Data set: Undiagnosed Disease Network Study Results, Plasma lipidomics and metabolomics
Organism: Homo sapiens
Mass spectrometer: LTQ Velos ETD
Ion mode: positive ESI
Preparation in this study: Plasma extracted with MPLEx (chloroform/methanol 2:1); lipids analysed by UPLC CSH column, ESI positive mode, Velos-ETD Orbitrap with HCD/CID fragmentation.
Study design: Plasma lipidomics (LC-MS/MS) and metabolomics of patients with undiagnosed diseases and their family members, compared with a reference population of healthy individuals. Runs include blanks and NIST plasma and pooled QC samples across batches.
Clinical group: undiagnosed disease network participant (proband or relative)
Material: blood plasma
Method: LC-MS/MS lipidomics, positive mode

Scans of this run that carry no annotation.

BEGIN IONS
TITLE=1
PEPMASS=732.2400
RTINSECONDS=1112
184.0629 49
237.0680 8
238.1145 2
239.1505 3
682.5823 21
683.1985 100
END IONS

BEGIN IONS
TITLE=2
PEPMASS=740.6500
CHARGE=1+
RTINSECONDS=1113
184.0074 100
185.0218 24
186.0638 9
599.4298 3
710.7177 8
721.8610 2
722.6287 15
END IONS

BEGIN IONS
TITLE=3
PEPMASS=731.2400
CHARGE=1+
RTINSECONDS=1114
184.0388 21
185.0412 4
237.0817 11
238.1504 5
680.9798 7
682.1259 100
712.6454 3
END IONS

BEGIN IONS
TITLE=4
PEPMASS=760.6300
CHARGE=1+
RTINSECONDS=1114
124.9997 2
146.9819 9
184.0733 76
185.0770 18
186.0778 7
537.5705 2
555.5825 2
577.5627 100
701.5561 50
760.6320 4
END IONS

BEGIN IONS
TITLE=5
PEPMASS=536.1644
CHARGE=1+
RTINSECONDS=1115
147.0657 16
149.0449 46
167.0557 5
221.0844 13
223.0638 10
225.0433 3
239.0952 4
281.0513 100
299.0618 65
326.9658 13
341.0177 16
344.9766 14
355.0695 3
359.0290 9
415.0370 53
503.1086 3
END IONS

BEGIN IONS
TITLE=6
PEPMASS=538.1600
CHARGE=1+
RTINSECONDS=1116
280.9431 10
281.9360 4
283.0370 12
301.0067 3
504.9236 45
520.2540 9
521.0051 100
END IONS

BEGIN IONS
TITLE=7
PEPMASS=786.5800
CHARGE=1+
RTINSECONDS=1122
124.9996 6
184.0732 100
185.0768 41
186.0775 41
187.0810 8
645.4869 2
END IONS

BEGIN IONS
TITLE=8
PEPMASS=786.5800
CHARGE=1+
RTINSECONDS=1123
183.9619 100
184.9283 36
185.9940 41
186.9867 7
645.4711 18
743.3675 14
END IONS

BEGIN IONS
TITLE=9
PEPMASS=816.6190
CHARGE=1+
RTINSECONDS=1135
631.4713 26
675.5001 11
758.4809 100
774.7057 3
END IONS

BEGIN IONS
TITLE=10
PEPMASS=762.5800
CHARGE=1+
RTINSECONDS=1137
124.9998 4
184.0733 100
185.0769 47
186.0776 49
187.0811 12
END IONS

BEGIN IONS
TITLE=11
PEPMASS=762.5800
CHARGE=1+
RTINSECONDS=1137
183.9799 100
184.9629 56
185.9945 62
187.0867 13
188.1430 3
END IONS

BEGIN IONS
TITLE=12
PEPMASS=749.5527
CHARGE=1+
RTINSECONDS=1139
183.9899 48
290.2310 14
359.1403 36
388.1455 25
388.9559 10
390.3919 69
391.3340 83
703.6650 37
731.3854 100
END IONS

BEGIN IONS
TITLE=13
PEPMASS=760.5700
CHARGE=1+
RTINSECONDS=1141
183.9944 100
184.9892 26
185.9686 11
END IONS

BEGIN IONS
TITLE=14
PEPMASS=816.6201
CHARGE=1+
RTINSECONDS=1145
183.9713 5
504.0850 9
505.1685 2
631.4980 23
633.6270 2
674.8740 14
675.6555 11
757.5433 7
758.5103 100
799.5225 11
END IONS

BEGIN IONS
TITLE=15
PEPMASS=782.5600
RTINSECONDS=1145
124.9997 2
146.9818 15
184.0733 100
576.5073 4
577.5109 4
597.4870 3
598.4892 13
599.4927 13
722.4811 9
723.4859 11
782.5612 10
END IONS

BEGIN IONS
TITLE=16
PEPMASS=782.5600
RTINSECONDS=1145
184.0384 17
597.4794 3
598.5165 20
599.4756 8
721.7338 15
722.5084 100
723.4333 40
END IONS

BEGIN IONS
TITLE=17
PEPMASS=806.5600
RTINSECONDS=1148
146.9819 52
184.0734 12
465.2373 3
601.5198 28
623.5015 100
747.4937 62
806.5671 40
END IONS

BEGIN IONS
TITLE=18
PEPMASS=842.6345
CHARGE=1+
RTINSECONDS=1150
146.9816 12
150.1488 3
166.9527 2
179.1193 3
184.0732 100
248.1573 2
287.9156 3
302.0329 2
377.0896 2
482.1042 2
602.2819 3
622.3903 2
637.5261 5
659.5000 29
783.4975 4
END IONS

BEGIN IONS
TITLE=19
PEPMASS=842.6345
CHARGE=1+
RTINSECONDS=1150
183.9696 9
502.4070 2
657.3036 14
659.5430 10
783.4093 90
784.5645 100
END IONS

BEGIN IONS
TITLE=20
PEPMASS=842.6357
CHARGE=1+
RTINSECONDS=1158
146.9818 43
167.7988 6
184.0420 6
184.0733 55
194.2219 5
347.2105 5
404.9195 6
455.2452 8
558.1308 6
637.5194 19
659.5004 100
783.4987 12
829.6760 7
END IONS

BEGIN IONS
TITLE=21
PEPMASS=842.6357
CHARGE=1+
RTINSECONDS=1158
657.4208 7
659.4739 12
783.3661 100
784.4865 56
END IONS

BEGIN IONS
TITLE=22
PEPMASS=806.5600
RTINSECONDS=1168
146.9819 45
184.0734 5
491.2541 3
601.5197 26
623.5015 100
747.4938 64
806.5671 37
END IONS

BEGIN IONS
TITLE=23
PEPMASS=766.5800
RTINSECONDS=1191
184.0069 44
526.2604 4
625.4460 100
705.4973 2
706.4498 27
707.4243 18
END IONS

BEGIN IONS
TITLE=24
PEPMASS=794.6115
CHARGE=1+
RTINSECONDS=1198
184.0325 43
611.4960 22
735.4364 100
END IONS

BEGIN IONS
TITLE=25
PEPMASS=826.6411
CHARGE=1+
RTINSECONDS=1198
184.0733 100
203.7599 4
221.7967 5
339.1497 5
365.3007 4
389.9172 4
425.2563 4
468.4999 4
480.8414 5
565.0982 5
576.9932 5
661.1931 5
765.4021 4
END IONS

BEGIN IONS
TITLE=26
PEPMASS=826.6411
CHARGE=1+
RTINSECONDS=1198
183.9892 59
343.2324 11
385.6896 7
462.3058 16
521.9437 8
524.3869 10
528.2375 16
534.1767 14
546.2935 8
560.3887 7
589.7726 8
603.7119 9
681.7200 7
682.7750 14
691.4731 10
731.2051 18
741.7267 11
764.6320 12
765.7847 7
766.5836 7
767.5974 100
768.5704 92
775.6186 8
791.5548 12
792.4446 12
794.5522 26
806.5875 15
809.4698 13
END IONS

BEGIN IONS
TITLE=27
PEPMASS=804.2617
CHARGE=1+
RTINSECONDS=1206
236.9848 25
310.9859 3
533.0165 4
754.4588 16
755.0836 100
END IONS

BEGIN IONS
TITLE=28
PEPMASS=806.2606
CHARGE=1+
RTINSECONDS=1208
163.0605 3
184.0732 5
223.0638 3
237.0794 100
238.0798 28
239.0758 26
311.0977 6
312.0989 3
313.0956 3
END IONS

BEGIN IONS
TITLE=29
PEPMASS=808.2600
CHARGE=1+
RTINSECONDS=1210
163.0608 4
184.0732 27
223.0650 3
225.0597 2
237.0793 100
238.0799 46
239.0758 70
240.0769 14
241.0722 5
311.0973 5
312.0982 2
313.0951 6
624.5060 2
END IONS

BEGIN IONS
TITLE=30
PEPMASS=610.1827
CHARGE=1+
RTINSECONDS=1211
147.0658 5
149.0450 15
221.0846 33
225.0432 2
239.0953 9
266.9992 12
281.0515 21
285.0100 19
299.0620 12
326.9662 3
344.9767 3
355.0703 100
400.9848 16
415.0372 12
418.9958 4
489.0565 2
END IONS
